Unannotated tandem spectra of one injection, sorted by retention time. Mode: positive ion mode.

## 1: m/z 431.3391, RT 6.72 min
strong (>30%): 135.1152 173.1332 185.1319 187.1469 273.2215 281.2239 299.2373 384.3247 395.2950 401.3531 413.3037 429.3199
medium (5-30%): 147.1176 151.0757 161.1325 171.1154 177.1284 215.1428 241.1945 255.2079 317.2534 414.3107

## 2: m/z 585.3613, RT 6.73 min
strong (>30%): 267.2691 341.3041
medium (5-30%): 95.0854 109.1006 111.1181 123.1154 191.0017 249.2591 268.2743 285.2812 342.3083
weak (<5%): 558.0179

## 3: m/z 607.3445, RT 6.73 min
strong (>30%): 381.2959
medium (5-30%): 229.1548 230.9946 249.0031 341.0510 382.3050 423.3038 548.2440 566.2556
weak (<5%): 149.0223 549.2365 583.2544

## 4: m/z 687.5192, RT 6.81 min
strong (>30%): 319.2263 391.2455
medium (5-30%): 320.2296 392.2507

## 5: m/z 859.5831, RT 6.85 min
strong (>30%): 311.1223 331.2628 347.1700 463.2832

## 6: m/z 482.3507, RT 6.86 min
strong (>30%): 173.1346 187.1491 233.1529 341.3066
medium (5-30%): 95.0841 98.9795 105.0697 123.1159 135.1157 155.0128 163.1489 175.1540 188.1507 189.1604 191.1779 203.1819 215.1814 216.0646 247.1667 267.2743 310.3128 342.3064

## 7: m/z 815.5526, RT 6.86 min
strong (>30%): 391.2437 407.2126 447.2507 448.2457
medium (5-30%): 245.1536 273.1476 293.0612 319.2281 337.2060 552.5013

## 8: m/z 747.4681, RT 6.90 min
strong (>30%): 469.2046 519.2922 520.2993
medium (5-30%): 133.0853 175.1088 211.1306 243.0782 247.2061 251.1289 285.1065 335.2578 337.2721 357.2809 375.2473 375.2882 391.2439 469.1522 470.2086 497.3117 585.3848 744.4700 745.4229

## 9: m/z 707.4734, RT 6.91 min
strong (>30%): 193.1215 211.1328 335.2597 336.2640 545.3843
medium (5-30%): 95.0824 111.0457 131.0847 135.1146 147.1157 175.1134 212.1409 229.1466 261.2182 262.2213 267.1587 285.1676 286.1745 357.2386 429.2137 546.3849 689.4201

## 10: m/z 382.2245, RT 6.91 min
strong (>30%): 285.1021
medium (5-30%): 133.1037 147.1144 149.1033 159.1160 181.0869 185.1310 203.0580 249.0810 267.0911 286.1081 305.1213 317.1835 318.1814 335.1955
weak (<5%): 99.0474 118.0746 157.0912 209.0354 259.1090 321.1987 336.1985

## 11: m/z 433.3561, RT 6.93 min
strong (>30%): 255.2107 273.2219
medium (5-30%): 145.1010 147.1167 151.0769 159.1181 161.1331 173.1320 256.2143 274.2231 357.2792 415.3208
weak (<5%): 113.0562 133.1010 135.1166 199.1481 213.1659

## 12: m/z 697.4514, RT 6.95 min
strong (>30%): 361.2699
medium (5-30%): 124.1197 131.0848 184.0715 219.0659 317.1700 349.2139 357.2386 362.2773 413.2094 431.2493 449.2560 450.2606 611.3085 639.4042 640.4044

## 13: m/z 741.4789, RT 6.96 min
strong (>30%): 149.0930 308.1383 327.1213 360.2331 431.2433 449.2536 505.3842 563.4073 581.4219 622.0210 683.4302

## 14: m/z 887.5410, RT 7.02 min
strong (>30%): 184.0710 335.2567 347.0963 524.3661 631.2574 725.4386
medium (5-30%): 171.0664 187.1324 193.1278 285.1031 285.1755 301.0431 303.0502 335.1648 351.2489 375.2584 413.2334 437.1836 447.2246 537.1821 632.2749 885.5583

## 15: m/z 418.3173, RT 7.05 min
strong (>30%): 136.0384 152.0340
medium (5-30%): 95.0844 108.0445 109.1005 154.0494 180.0283 204.0667 218.0795 222.0746 232.0981 236.0876 250.1059 260.1256 264.1223 274.1461 278.1399 293.1355 306.1713 339.2191 357.2259 400.2843

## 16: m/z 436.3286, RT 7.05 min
strong (>30%): 136.0389 152.0340 154.0503 418.2972
medium (5-30%): 108.0438 180.0298 204.0658 218.0818 222.0752 232.0977 236.0935 246.1135 247.2407 250.1086 259.0618 264.1225 278.1390 292.1539 306.1682 320.1842 400.2825 419.2958

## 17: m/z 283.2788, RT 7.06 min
strong (>30%): 93.0688 95.0846 97.0640 107.0849 109.1006 111.0803 121.1010 135.1163 149.1327
medium (5-30%): 79.0535 91.0523 97.1003 108.0901 122.1039 123.1182 125.0954 139.1118 153.1267 163.1493 177.1631 191.1803 247.2406

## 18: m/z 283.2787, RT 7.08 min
strong (>30%): 93.0696 95.0853 97.0648 97.1006 107.0851 109.1005 121.1012 135.1166 149.1318 163.1473
medium (5-30%): 81.0695 91.0531 105.0693 111.0806 111.1173 122.1037 123.1172 125.0968 139.1111 153.1267 177.1644 191.1789

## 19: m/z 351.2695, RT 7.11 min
strong (>30%): 109.0655 123.0764 125.0498 166.1406 179.1433 180.1429 262.2573 293.2105

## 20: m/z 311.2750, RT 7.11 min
strong (>30%): 93.0682 95.0845 107.0854 109.1004 121.1016 135.1151
medium (5-30%): 77.0410 79.0537 81.0718 91.0525 96.0880 97.0650 119.0785 123.1146 149.1346 158.9863 251.2347
weak (<5%): 81.0583 107.0630 124.1209 191.1821

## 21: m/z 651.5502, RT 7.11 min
strong (>30%): 351.2505
medium (5-30%): 323.2558 352.2538

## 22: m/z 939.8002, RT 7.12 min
strong (>30%): 357.2309 639.4858 640.4888
medium (5-30%): 339.2206 358.2350 375.2419 641.4906
weak (<5%): 376.2434

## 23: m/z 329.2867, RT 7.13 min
strong (>30%): 95.0850 109.1009
medium (5-30%): 81.0683 91.0543 93.0686 96.0868 107.0844 119.0835 121.1009 123.1147 135.1153 137.1326 149.1323 233.2323 240.2674 251.2333
weak (<5%): 79.0538 105.0714 110.1040 136.1185

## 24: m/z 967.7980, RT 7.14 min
strong (>30%): 357.2312 667.4804 668.4830
medium (5-30%): 339.2230 358.2343 375.2423 639.4876 640.4846 669.4924
weak (<5%): 639.4116 641.4887

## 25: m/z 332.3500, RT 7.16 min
strong (>30%): 91.0519 240.2701
medium (5-30%): 119.0846 241.2748

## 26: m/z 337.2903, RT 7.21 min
strong (>30%): 291.1960
medium (5-30%): 81.0332 105.0712 107.0841 111.0599 119.0487 119.0829 121.0628 121.0974 123.0832 133.0659 137.0921 141.9749 144.0878 145.1031 147.0703 162.1002 223.1350 292.1998 296.2069

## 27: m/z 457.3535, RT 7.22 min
strong (>30%): 115.0372 140.0688 165.0913 183.0427 271.2051 321.2812 455.3331
medium (5-30%): 98.9763 107.9543 151.0671 152.1365 155.0062 166.1013 204.9964 207.1197 215.0206 297.2135 307.0971 322.2827 349.1866

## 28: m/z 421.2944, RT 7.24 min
strong (>30%): 98.9833 155.0108 183.0432
medium (5-30%): 137.0575 138.0616 419.2786
weak (<5%): 156.0125

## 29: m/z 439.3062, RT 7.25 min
strong (>30%): 98.9835 155.0098 183.0414 313.2747
medium (5-30%): 127.0140 201.0536 314.2773
weak (<5%): 156.0151 184.0477 257.2445

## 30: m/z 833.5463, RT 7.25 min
strong (>30%): 365.2232 399.2377 461.2609 491.2582 492.2756 583.3187 831.4815
medium (5-30%): 112.0915 121.0982 173.0957 285.1035 295.1947 313.2823 386.9434 400.2652 455.3311 497.2452 517.2598 631.4769 830.4741

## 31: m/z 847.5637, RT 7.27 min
strong (>30%): 313.2740 519.2923 569.2962
medium (5-30%): 115.0382 149.0943 175.1048 199.0919 207.1234 212.1325 267.1573 309.1736 335.2566 336.2248 351.2132 455.3264 520.2717 547.3866 548.4061 570.2972 843.5317 844.4888 845.4974

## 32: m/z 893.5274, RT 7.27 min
strong (>30%): 335.2582 455.3322 455.3697 456.2149 456.3488 495.2507 681.3553

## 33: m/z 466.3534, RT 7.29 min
strong (>30%): 294.3156
medium (5-30%): 165.0874 295.3172 312.3256
weak (<5%): 155.0105 313.3274

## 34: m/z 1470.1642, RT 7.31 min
strong (>30%): 280.1304
medium (5-30%): 120.0796 133.0598 136.0745 254.1146 263.1039 267.1519 272.1229 281.1317 284.1964 295.1443 341.1468 365.1415 425.1845 427.1974 455.1898 456.2008 512.2108 513.2230 659.2808 791.3296 938.3991

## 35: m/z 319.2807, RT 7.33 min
strong (>30%): 113.0587
medium (5-30%): 91.0539 93.0672 95.0491 105.0676 107.0855 114.0644 117.0708 121.1010 128.0627 131.0868 139.0752 143.0852 145.1015 153.0911 159.1199 161.1313 165.0924 171.1131 173.1311 205.1597
weak (<5%): 95.0838

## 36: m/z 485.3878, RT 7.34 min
strong (>30%): 321.2764 322.2767
medium (5-30%): 159.0938 187.0698 213.0738 227.0744 288.0168 316.8018 437.2038 438.2075 483.2545

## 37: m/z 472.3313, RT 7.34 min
strong (>30%): 178.0505 196.0600
medium (5-30%): 134.0576 160.0398 179.0528 197.0638 372.2513
weak (<5%): 132.0455 153.0425

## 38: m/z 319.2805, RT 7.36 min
strong (>30%): 95.0479 113.0593
medium (5-30%): 91.0543 93.0697 95.0824 105.0697 107.0852 114.0647 131.0847 133.1012 145.1007
weak (<5%): 96.0492 117.0689 119.0842 121.1015 147.1175

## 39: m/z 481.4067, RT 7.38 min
strong (>30%): 144.0806
medium (5-30%): 145.0830 174.0906 203.1184
weak (<5%): 156.0830

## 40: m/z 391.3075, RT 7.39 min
strong (>30%): 137.0592 177.0909
medium (5-30%): 138.0640 149.0961 163.0762 164.0822 165.0903 178.0927 191.1074 205.1234 373.2771
weak (<5%): 121.0667 203.1070

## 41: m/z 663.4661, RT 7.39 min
strong (>30%): 137.0599 269.1440 333.2156 335.2597 375.2177 605.4199 622.0256
medium (5-30%): 109.0342 110.1086 171.1138 205.1278 206.1253 237.1093 307.2303 317.1771 347.2055 483.2436

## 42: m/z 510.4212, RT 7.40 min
strong (>30%): 104.1060 184.0726
medium (5-30%): 98.9831 105.1089 115.0375 125.0012 155.0131
weak (<5%): 109.1016

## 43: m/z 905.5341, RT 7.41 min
strong (>30%): 478.2502 627.2626 681.3336
medium (5-30%): 227.1477 285.0774 303.0623 484.3372 542.4025 681.2774 682.3412

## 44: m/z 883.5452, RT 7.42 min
strong (>30%): 281.1744 335.2589 541.3891 542.3895
medium (5-30%): 147.1152 171.1190 189.1277 207.1397 261.2232 282.1754 336.2625 485.3626 541.3359 543.3932
weak (<5%): 95.0489 121.1008 208.1398 279.1567 337.2591

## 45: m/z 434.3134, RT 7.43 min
strong (>30%): 136.0387 154.0500
medium (5-30%): 95.0852 107.0856 108.0437 123.1158 133.0987 137.0403 141.1263 147.1196 263.2384 276.1623 416.2797
weak (<5%): 91.0522 109.0976 155.0492 157.0676 253.2504 281.2519

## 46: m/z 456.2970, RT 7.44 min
strong (>30%): 438.2602 439.2624
medium (5-30%): 109.0984 121.0299 171.0312 219.0771 440.2605

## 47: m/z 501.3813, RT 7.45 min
strong (>30%): 121.1031 220.1817 287.1185 333.2053 334.2075 349.1690 351.9506 365.1886 483.3421 499.3498

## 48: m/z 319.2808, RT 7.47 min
strong (>30%): 91.0526 105.0698 107.0857 113.0587 121.1009 131.0862 133.1010 145.1012 147.1166 159.1157 161.1315
medium (5-30%): 93.0705 95.0479 95.0840 117.0699 135.1155 143.0851 157.0995 171.1189 173.1307 243.2128 245.2265

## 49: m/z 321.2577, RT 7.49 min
strong (>30%): 91.0541 95.0477 95.0856 105.0699 109.1021 113.0583 119.0870 131.0853 133.1039 145.1019 157.0980 159.1172 161.1334 171.1172 173.1304 175.1472
medium (5-30%): 117.0687 121.1000 129.0682 134.1038 135.1174 147.1180

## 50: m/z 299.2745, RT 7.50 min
strong (>30%): 95.0855 105.0705 107.0843 109.1009 119.0863 123.1165 133.1012 141.1260 147.1187 161.1330 245.2278
medium (5-30%): 81.0697 91.0517 111.1138 121.0997 131.0839 135.1162 137.1319 169.1593 235.2436 253.2493 263.2317

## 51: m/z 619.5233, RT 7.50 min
strong (>30%): 321.2397
medium (5-30%): 322.2433 540.0059

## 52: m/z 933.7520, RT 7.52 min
strong (>30%): 635.4540 636.4567
medium (5-30%): 337.2034 355.2151 356.2176 373.2267 637.4584

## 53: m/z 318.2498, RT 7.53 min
strong (>30%): 105.0715 109.1020 113.0583 119.0827 121.1016 123.1180 133.0200 141.1251 147.1180 161.1361 177.0408 181.0852 185.1284 203.1825 205.0726 217.0758 219.1272 237.1379 243.2191 245.1409 253.2553 263.2410

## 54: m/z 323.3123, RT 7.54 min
strong (>30%): 93.0691 95.0847 107.0851 109.1007 119.0837 121.1011 133.1003 135.1160 147.1164
medium (5-30%): 79.0550 81.0705 91.0529 96.0883 97.0643 105.0700 123.1160 149.1314 161.1314 175.1472 189.1680 207.1777 321.2381

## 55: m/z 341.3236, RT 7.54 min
strong (>30%): 91.0538 93.0697 95.0849 105.0691 107.0852 109.1011 119.0845 121.1004 133.1008 135.1161 147.1169
medium (5-30%): 79.0542 81.0691 94.0736 97.0630 123.1158 149.1315 161.1327 175.1485 189.1628 205.1931 287.2737

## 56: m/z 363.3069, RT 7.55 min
strong (>30%): 98.9738 191.1327 321.2106 322.2110 323.2198 325.2102
medium (5-30%): 92.0504 93.0690 97.0980 134.9948 178.1295 200.1390 233.0714 244.1207 340.2377

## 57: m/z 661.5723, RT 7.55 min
strong (>30%): 321.2403
medium (5-30%): 322.2435 363.2863

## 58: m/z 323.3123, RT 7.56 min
strong (>30%): 81.0691 91.0539 93.0699 95.0850 105.0692 107.0847 109.1006 119.0853 121.1008 133.1009 135.1164 147.1161
medium (5-30%): 97.0639 97.1005 111.0802 113.0600 123.1168 137.1312 149.1331 161.1303 175.1472 205.1917

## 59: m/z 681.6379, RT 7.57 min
strong (>30%): 121.1003 135.1161 147.1167 287.2735 305.2840 323.2942
medium (5-30%): 95.0846 107.0852 109.1002 119.0851 123.1169 133.1003 137.1315 149.1316 161.1325 175.1486 189.1644 191.1794 205.1957 219.2123 288.2780 324.2983

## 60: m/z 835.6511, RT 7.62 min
strong (>30%): 373.2325 484.3501 485.3583
medium (5-30%): 321.2848 374.2399 483.3456 486.3600 487.3587 833.5035

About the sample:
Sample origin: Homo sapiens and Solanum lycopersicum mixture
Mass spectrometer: maXis
Study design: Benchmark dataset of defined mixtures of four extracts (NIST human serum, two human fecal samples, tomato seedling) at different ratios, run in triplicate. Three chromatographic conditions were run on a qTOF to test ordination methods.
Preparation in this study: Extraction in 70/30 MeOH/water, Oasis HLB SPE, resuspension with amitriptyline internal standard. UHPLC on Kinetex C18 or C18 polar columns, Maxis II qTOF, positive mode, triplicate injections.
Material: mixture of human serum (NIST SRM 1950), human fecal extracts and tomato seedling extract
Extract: 70/30 methanol/water, SPE Oasis HLB
Serum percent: 0
Title: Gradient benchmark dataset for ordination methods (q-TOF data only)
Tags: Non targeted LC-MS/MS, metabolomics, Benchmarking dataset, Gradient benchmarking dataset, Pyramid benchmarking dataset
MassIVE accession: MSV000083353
